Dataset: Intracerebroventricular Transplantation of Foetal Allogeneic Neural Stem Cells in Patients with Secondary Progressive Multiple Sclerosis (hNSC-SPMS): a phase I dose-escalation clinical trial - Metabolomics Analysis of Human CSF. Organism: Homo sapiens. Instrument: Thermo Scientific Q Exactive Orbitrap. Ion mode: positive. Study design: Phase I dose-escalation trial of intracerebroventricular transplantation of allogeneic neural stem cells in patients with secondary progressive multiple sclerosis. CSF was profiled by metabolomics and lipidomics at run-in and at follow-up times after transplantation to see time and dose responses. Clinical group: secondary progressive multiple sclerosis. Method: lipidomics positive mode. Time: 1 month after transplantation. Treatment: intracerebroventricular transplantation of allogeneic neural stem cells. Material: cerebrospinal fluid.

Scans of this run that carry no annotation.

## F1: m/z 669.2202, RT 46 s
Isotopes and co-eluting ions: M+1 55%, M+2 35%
#,Peak m/z,RelativeIntensity (%)
1,646.2588,54
2,178.9431,48
3,128.0654,48
4,67.9420,41
5,59.0612,100
6,54.9275,38

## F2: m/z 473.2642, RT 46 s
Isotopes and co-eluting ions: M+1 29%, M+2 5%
#,Peak m/z,RelativeIntensity (%)
1,59.0613,100

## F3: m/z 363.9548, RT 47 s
#,Peak m/z,RelativeIntensity (%)
1,273.2616,25
2,271.8880,25
3,262.0721,24
4,104.9927,100
5,87.0045,25

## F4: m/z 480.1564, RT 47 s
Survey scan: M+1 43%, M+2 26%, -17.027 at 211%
#,Peak m/z,RelativeIntensity (%)
1,401.8509,84
2,339.7152,73
3,313.3935,78
4,185.5050,71
5,146.3946,76
6,129.5875,77
7,91.0581,100
8,71.2701,56
9,70.2428,57
10,69.3600,58
11,59.6597,54
12,53.6710,57
13,52.7439,49

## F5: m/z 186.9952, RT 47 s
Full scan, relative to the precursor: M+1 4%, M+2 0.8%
#,Peak m/z,RelativeIntensity (%)
1,104.9927,100

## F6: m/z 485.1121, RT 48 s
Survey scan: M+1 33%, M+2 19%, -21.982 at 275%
#,Peak m/z,RelativeIntensity (%)
1,485.1143,100
2,395.2142,54
3,281.6455,51
4,85.2896,49
5,50.8408,42

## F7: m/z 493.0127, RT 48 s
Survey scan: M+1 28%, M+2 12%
#,Peak m/z,RelativeIntensity (%)
1,473.9865,40
2,391.7419,37
3,356.1166,40
4,296.3280,38
5,250.9559,44
6,247.0041,100
7,104.9926,93

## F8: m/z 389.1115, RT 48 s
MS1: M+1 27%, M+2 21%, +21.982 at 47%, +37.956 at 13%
#,Peak m/z,RelativeIntensity (%)
1,362.5285,82
2,185.1412,89
3,124.6306,81
4,104.9926,100
5,99.1667,72
6,96.3696,66
7,52.5270,51

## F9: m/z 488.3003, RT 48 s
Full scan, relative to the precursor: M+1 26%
#,Peak m/z,RelativeIntensity (%)
1,480.0439,32
2,119.0856,43
3,98.6302,35
4,74.0972,100
5,66.4358,25
6,51.4957,26

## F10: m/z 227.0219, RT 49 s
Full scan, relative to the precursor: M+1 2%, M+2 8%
#,Peak m/z,RelativeIntensity (%)
1,227.0214,24
2,225.0413,10
3,215.9623,9
4,210.1287,10
5,196.9285,9
6,181.0743,34
7,167.0563,13
8,163.0635,36
9,162.0427,54
10,160.0094,11
11,147.0232,9
12,144.0322,100
13,139.0267,46
14,121.0164,58
15,69.8816,11
16,62.9826,98

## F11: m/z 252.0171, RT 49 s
#,Peak m/z,RelativeIntensity (%)
1,229.0023,100
2,225.8832,69
3,198.1525,65
4,91.9359,59
5,74.9869,72

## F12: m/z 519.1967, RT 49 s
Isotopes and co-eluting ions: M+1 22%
#,Peak m/z,RelativeIntensity (%)
1,437.1928,100
2,344.9739,42
3,311.2588,36
4,299.0634,40
5,84.0432,31

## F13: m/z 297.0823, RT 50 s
#,Peak m/z,RelativeIntensity (%)
1,283.0303,100
2,281.0506,30
3,266.9978,16
4,265.0197,6
5,225.0425,13
6,91.0580,31
7,73.0477,5

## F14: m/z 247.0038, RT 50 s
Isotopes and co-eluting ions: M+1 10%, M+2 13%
#,Peak m/z,RelativeIntensity (%)
1,124.0876,4
2,104.9928,100
3,75.4638,4

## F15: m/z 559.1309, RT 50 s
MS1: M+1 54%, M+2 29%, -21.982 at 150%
#,Peak m/z,RelativeIntensity (%)
1,559.1298,100
2,266.7860,41
3,122.9834,42
4,51.9382,30

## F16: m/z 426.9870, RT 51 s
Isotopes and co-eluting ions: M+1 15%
#,Peak m/z,RelativeIntensity (%)
1,262.9826,51
2,255.1074,28
3,253.0530,32
4,223.8761,37
5,104.9928,100
6,53.8963,24
7,52.0418,27

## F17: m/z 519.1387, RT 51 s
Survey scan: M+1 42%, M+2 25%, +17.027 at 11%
#,Peak m/z,RelativeIntensity (%)
1,437.1924,100
2,325.9817,60
3,299.0613,51
4,73.9116,45

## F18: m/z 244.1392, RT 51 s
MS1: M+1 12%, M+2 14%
#,Peak m/z,RelativeIntensity (%)
1,179.0764,74
2,179.0402,4
3,161.0659,80
4,160.0456,25
5,142.0350,63
6,137.0296,71
7,119.0192,100
8,101.0092,8

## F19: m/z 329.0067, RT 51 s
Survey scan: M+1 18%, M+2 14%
#,Peak m/z,RelativeIntensity (%)
1,247.0031,16
2,227.0225,9
3,104.9927,100

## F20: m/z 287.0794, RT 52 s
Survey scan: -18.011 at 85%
#,Peak m/z,RelativeIntensity (%)
1,229.0014,28
2,227.0416,45
3,227.0216,100
4,204.9936,52
5,121.9965,28
6,104.9923,30
7,62.9826,23

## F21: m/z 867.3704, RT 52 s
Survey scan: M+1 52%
#,Peak m/z,RelativeIntensity (%)
1,816.5196,57
2,768.9233,60
3,679.8262,56
4,617.5515,70
5,471.0255,63
6,453.1668,100
7,402.3352,52

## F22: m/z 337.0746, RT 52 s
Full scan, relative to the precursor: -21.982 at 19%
#,Peak m/z,RelativeIntensity (%)
1,337.0748,100
2,200.0525,4
3,146.9069,4
4,125.8378,3
5,60.9773,3

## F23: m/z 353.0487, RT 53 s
#,Peak m/z,RelativeIntensity (%)
1,269.3974,27
2,234.7259,23
3,226.3104,22
4,159.5087,25
5,128.9537,100
6,95.7105,29
7,85.6326,21
8,54.9881,18
9,50.4591,19

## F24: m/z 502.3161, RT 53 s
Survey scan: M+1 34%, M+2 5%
#,Peak m/z,RelativeIntensity (%)
1,350.2680,13
2,143.9387,14
3,126.0390,11
4,112.9912,12
5,88.1127,100

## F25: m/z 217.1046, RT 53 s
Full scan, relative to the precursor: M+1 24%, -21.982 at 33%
#,Peak m/z,RelativeIntensity (%)
1,217.1047,100
2,177.8048,8
3,111.3686,9
4,74.1220,10
5,60.1071,9
6,51.4585,8

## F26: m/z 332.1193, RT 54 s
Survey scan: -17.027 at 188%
#,Peak m/z,RelativeIntensity (%)
1,223.0639,100
2,107.8263,87
3,88.6347,87
4,61.8211,73
5,55.8182,78

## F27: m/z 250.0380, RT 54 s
#,Peak m/z,RelativeIntensity (%)
1,178.7163,84
2,167.7182,100
3,78.1758,87

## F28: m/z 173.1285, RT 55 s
#,Peak m/z,RelativeIntensity (%)
1,173.1272,100
2,155.8652,16
3,155.1174,35
4,144.9785,17
5,130.1228,20
6,112.1124,23
7,76.0765,29
8,72.0818,19
9,66.0935,17
10,62.0891,14
11,52.0296,13

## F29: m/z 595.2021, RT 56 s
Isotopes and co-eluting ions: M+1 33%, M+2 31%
#,Peak m/z,RelativeIntensity (%)
1,498.3662,35
2,139.9231,36
3,87.8773,34
4,59.0613,100

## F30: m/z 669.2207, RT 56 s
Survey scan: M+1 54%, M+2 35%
#,Peak m/z,RelativeIntensity (%)
1,619.3360,75
2,615.7059,79
3,606.9897,82
4,598.9714,79
5,406.9593,71
6,117.0861,66
7,59.9997,56
8,59.0613,100
9,53.0269,57

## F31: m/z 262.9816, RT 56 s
#,Peak m/z,RelativeIntensity (%)
1,207.9914,9
2,179.0762,82
3,161.0659,95
4,161.0411,9
5,161.0286,9
6,137.0296,59
7,119.0191,100
8,104.9928,62

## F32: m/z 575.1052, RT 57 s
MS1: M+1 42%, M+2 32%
#,Peak m/z,RelativeIntensity (%)
1,451.8207,98
2,314.8400,100
3,210.6762,82
4,109.0281,78
5,72.2356,66
6,62.5638,65
7,58.5004,71
8,51.8056,65

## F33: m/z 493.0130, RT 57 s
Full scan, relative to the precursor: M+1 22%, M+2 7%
#,Peak m/z,RelativeIntensity (%)
1,355.1893,61
2,223.2363,56
3,190.0799,55
4,115.0982,50
5,112.0847,54
6,104.9925,100
7,90.0233,49
8,89.0814,60
9,75.9598,50
10,52.9260,49

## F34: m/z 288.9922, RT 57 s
#,Peak m/z,RelativeIntensity (%)
1,278.8105,26
2,247.0112,38
3,229.0010,34
4,206.9898,28
5,205.9068,26
6,178.0822,27
7,104.9929,100
8,99.8540,24
9,64.9781,85

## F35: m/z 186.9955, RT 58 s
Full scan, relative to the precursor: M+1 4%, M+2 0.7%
#,Peak m/z,RelativeIntensity (%)
1,104.9928,100

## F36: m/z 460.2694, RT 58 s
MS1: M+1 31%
#,Peak m/z,RelativeIntensity (%)
1,339.3906,37
2,301.4394,35
3,119.0858,100
4,110.9633,32
5,104.3547,37
6,81.4346,28
7,76.2830,28
8,62.2933,27
9,59.2986,29
10,56.2220,29

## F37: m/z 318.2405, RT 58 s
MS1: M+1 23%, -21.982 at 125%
#,Peak m/z,RelativeIntensity (%)
1,318.2407,100
2,206.4778,53
3,183.8413,55
4,65.8632,41
5,61.1084,41
6,58.0187,39

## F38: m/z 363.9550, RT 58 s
#,Peak m/z,RelativeIntensity (%)
1,322.1233,28
2,252.0844,26
3,192.8586,25
4,184.9504,25
5,105.8564,25
6,104.9929,100
7,97.1066,25

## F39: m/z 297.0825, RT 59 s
#,Peak m/z,RelativeIntensity (%)
1,283.0303,100
2,281.0507,35
3,266.9993,16
4,225.0435,17
5,175.1830,6
6,165.1430,6
7,91.0578,25

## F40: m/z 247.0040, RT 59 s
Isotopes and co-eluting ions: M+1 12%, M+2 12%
#,Peak m/z,RelativeIntensity (%)
1,104.9927,100
2,99.1796,4
3,74.9917,4

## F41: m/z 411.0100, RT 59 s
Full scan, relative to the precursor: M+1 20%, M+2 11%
#,Peak m/z,RelativeIntensity (%)
1,247.0037,90
2,104.9928,100
3,50.0317,28

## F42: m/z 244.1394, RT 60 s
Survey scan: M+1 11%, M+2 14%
#,Peak m/z,RelativeIntensity (%)
1,184.0820,6
2,179.0764,78
3,161.0659,93
4,160.0456,35
5,142.0349,63
6,137.0295,63
7,119.0192,100
8,101.0088,8

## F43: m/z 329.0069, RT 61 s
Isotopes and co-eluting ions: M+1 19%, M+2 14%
#,Peak m/z,RelativeIntensity (%)
1,247.0050,15
2,228.9999,8
3,227.0225,24
4,104.9928,100
5,54.9406,6

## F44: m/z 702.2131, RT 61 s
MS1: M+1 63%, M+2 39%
#,Peak m/z,RelativeIntensity (%)
1,299.0606,96
2,171.6100,87
3,168.5364,92
4,103.3324,100
5,71.7012,73
6,66.3640,77
7,60.7800,78
8,58.2251,71
9,54.0189,76
10,50.4623,86

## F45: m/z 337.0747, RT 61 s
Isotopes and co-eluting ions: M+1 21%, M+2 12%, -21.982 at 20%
#,Peak m/z,RelativeIntensity (%)
1,337.0746,100
2,165.4473,4
3,103.2697,4
4,89.4661,3
5,84.1969,3
6,80.1633,3
7,57.1148,3
8,51.8819,3

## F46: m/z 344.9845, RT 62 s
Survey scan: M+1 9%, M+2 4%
#,Peak m/z,RelativeIntensity (%)
1,262.9818,22
2,261.0302,45
3,104.9928,100
4,75.9171,9

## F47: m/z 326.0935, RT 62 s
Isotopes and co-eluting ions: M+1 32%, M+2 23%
#,Peak m/z,RelativeIntensity (%)
1,319.0365,23
2,261.0302,100
3,243.9047,22
4,97.8536,23
5,95.9767,22
6,53.9133,17
7,50.0206,18

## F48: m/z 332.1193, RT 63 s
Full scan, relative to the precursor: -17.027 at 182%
#,Peak m/z,RelativeIntensity (%)
1,299.0622,52
2,225.0424,37
3,223.0632,100
4,221.9891,32
5,81.9561,28

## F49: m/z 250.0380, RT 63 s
#,Peak m/z,RelativeIntensity (%)
1,229.1620,35
2,229.0023,93
3,227.0215,100
4,189.2233,34
5,148.1221,39
6,60.0210,32

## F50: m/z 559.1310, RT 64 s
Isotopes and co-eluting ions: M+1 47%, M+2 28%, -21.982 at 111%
#,Peak m/z,RelativeIntensity (%)
1,559.1295,100
2,454.7354,66
3,144.0973,58
4,134.9210,66

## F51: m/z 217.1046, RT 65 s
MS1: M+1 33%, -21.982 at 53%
#,Peak m/z,RelativeIntensity (%)
1,217.1046,100
2,181.5163,13
3,91.8305,12
4,79.5224,12
5,78.6567,11
6,69.0451,13
7,56.0902,11
8,52.9557,11

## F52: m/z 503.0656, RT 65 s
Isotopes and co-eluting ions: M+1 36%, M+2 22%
#,Peak m/z,RelativeIntensity (%)
1,212.1216,100
2,176.3405,79
3,137.5737,83
4,126.2455,86
5,88.5266,70
6,81.3643,79
7,77.6217,82
8,73.8031,76
9,55.0709,66

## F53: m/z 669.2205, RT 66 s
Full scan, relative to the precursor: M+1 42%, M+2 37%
#,Peak m/z,RelativeIntensity (%)
1,387.8569,39
2,380.8796,51
3,215.1850,37
4,91.8904,43
5,80.0747,31
6,59.0613,100

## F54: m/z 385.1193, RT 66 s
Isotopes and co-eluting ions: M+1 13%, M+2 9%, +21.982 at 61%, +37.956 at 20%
#,Peak m/z,RelativeIntensity (%)
1,190.0382,57
2,188.9690,55
3,129.0444,100
4,77.2024,54
5,51.8106,45

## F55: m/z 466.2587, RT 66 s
#,Peak m/z,RelativeIntensity (%)
1,448.9898,59
2,391.0815,61
3,249.0615,55
4,229.8743,68
5,191.1075,100
6,140.9156,54
7,78.8958,52

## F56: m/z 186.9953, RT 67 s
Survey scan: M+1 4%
#,Peak m/z,RelativeIntensity (%)
1,145.0962,10
2,123.8414,7
3,118.0856,8
4,115.0395,8
5,113.1382,8
6,104.9927,100
7,83.9269,7
8,58.0711,7

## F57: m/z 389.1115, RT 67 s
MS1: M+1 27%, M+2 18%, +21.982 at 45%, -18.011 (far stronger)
#,Peak m/z,RelativeIntensity (%)
1,332.3493,54
2,318.0500,51
3,225.0428,50
4,198.2237,53
5,170.8714,61
6,104.9926,100
7,87.1049,46
8,78.9225,41

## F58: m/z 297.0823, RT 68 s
#,Peak m/z,RelativeIntensity (%)
1,283.0302,100
2,281.0508,29
3,266.9994,16
4,265.0202,4
5,225.0424,15
6,91.0580,23
7,73.0476,8

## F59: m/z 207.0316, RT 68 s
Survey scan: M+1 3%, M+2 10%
#,Peak m/z,RelativeIntensity (%)
1,166.8140,22
2,162.0821,19
3,162.0394,19
4,161.0472,66
5,150.9401,21
6,143.0359,100
7,142.0352,45
8,99.0803,24

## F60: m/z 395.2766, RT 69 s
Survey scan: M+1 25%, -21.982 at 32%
#,Peak m/z,RelativeIntensity (%)
1,395.2761,100
2,258.2036,19
3,201.8326,18
4,134.9688,18
5,123.8309,20
6,123.0936,16
7,58.9475,16
8,55.9268,19

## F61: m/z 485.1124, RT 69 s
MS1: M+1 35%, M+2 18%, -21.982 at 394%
#,Peak m/z,RelativeIntensity (%)
1,485.1144,100
2,206.3341,38
3,140.6469,35
4,109.1687,39
5,108.4492,37
6,89.7541,36
7,83.1445,45
8,78.8328,35
9,71.4255,35
10,65.4043,36
11,57.1580,32

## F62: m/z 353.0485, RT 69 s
#,Peak m/z,RelativeIntensity (%)
1,239.1992,77
2,216.0479,76
3,197.8881,63
4,146.1419,66
5,141.9209,63
6,128.9538,100
7,81.8685,55
8,62.0692,53

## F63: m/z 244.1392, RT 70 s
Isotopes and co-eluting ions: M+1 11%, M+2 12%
#,Peak m/z,RelativeIntensity (%)
1,184.0820,5
2,179.0764,78
3,161.0659,87
4,160.0455,30
5,142.0350,62
6,137.0296,59
7,119.0192,100
8,101.0088,8
